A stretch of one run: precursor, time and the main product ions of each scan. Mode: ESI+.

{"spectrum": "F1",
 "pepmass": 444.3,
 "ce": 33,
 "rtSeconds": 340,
 "data": [[215.0, 4], [240.3, 4], [261.3, 35], [262.4, 12], [269.2, 7], [273.1, 3], [280.3, 3], [287.5, 5], [298.2, 5], [309.2, 19], [319.4, 11], [330.6, 5], [331.4, 3], [343.3, 4], [370.6, 8], [375.2, 10], [377.2, 6], [383.4, 5], [385.5, 13], [386.6, 5], [387.7, 12], [395.0, 3], [397.4, 4], [399.3, 6], [400.3, 5], [401.4, 6], [412.4, 6], [413.5, 4], [415.3, 12], [416.5, 16], [417.3, 25], [425.4, 12], [427.2, 100], [428.4, 14], [429.3, 23], [430.4, 24]]}

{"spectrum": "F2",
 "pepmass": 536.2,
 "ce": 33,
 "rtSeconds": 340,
 "data": [[221.1, 3], [281.1, 85], [297.1, 2], [298.8, 29], [341.2, 2], [358.9, 1], [415.2, 4], [503.1, 67], [518.0, 2], [519.1, 100]]}

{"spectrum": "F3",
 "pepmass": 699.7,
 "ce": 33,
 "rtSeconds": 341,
 "data": [[251.2, 2], [252.7, 1], [269.2, 6], [305.6, 1], [315.3, 1], [324.9, 1], [337.4, 1], [339.5, 2], [357.4, 63], [375.1, 7], [383.3, 2], [385.3, 3], [411.5, 5], [414.7, 1], [425.5, 1], [428.9, 18], [429.5, 100], [447.4, 3], [552.3, 1], [600.3, 1], [630.9, 2], [636.5, 1], [670.4, 1], [681.4, 29]]}

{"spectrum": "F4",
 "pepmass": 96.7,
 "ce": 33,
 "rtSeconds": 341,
 "data": [[95.9, 100], [96.9, 18]]}

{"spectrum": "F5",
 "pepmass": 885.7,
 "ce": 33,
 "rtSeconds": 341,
 "data": [[283.0, 4], [547.3, 52], [548.5, 15], [575.4, 3], [579.5, 5], [580.6, 1], [607.4, 100], [608.5, 26], [857.7, 14], [858.7, 8]]}

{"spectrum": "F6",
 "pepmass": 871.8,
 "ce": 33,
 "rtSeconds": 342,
 "data": [[533.4, 37], [534.5, 13], [561.5, 1], [592.7, 17], [593.6, 100], [594.5, 28]]}

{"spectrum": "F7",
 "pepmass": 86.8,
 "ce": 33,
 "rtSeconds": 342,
 "data": [[86.0, 10], [86.9, 100]]}

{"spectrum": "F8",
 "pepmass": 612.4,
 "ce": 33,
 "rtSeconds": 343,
 "data": [[265.4, 1], [311.3, 1], [313.3, 100], [339.4, 80], [355.1, 6], [356.2, 8], [357.2, 4], [545.1, 1], [577.7, 72], [579.4, 1], [594.9, 8], [595.6, 29]]}

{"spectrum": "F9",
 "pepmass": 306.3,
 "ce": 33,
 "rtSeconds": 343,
 "data": [[110.9, 2], [119.1, 3], [123.0, 3], [133.1, 2], [147.1, 2], [149.1, 2], [159.2, 2], [161.2, 1], [165.2, 2], [173.2, 1], [175.1, 2], [177.2, 2], [179.2, 7], [187.2, 2], [191.2, 2], [201.2, 2], [203.3, 1], [205.2, 7], [215.3, 16], [217.2, 1], [219.3, 2], [229.2, 3], [231.3, 5], [233.2, 22], [259.2, 2], [261.3, 3], [271.2, 41], [287.4, 1], [288.1, 3], [289.3, 100]]}

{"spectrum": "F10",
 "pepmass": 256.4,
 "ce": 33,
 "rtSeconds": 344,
 "data": [[80.9, 5], [82.8, 6], [84.9, 5], [88.0, 100], [88.9, 4], [93.0, 5], [95.0, 6], [97.0, 11], [100.0, 5], [101.9, 91], [103.1, 5], [107.0, 7], [109.0, 4], [110.9, 5], [113.9, 3], [116.0, 50], [117.1, 3], [121.1, 6], [130.1, 26], [135.0, 6], [144.0, 15], [149.1, 5], [158.2, 20], [163.1, 4], [172.1, 25], [186.2, 19], [187.2, 3], [200.2, 15], [214.2, 9], [219.2, 5], [223.3, 4], [225.2, 3], [237.0, 7], [237.6, 3], [238.6, 7], [239.4, 7]]}

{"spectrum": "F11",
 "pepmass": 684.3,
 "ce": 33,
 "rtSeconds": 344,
 "data": [[207.1, 1], [221.2, 2], [251.1, 3], [267.1, 4], [269.1, 3], [281.2, 3], [285.1, 1], [325.0, 10], [341.1, 41], [342.2, 1], [355.1, 18], [358.6, 19], [401.0, 1], [413.2, 2], [429.1, 100], [430.0, 2], [445.1, 2]]}

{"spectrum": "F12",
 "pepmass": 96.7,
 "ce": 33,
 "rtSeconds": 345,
 "data": [[95.9, 100], [96.9, 13]]}

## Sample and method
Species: Nicotiana tabacum
Strain: White Burley
Material: leaf
Method: LC-MS positive ion mode, Thermo LTQ
Dataset: M-CMV infected Nicotiana tabacum
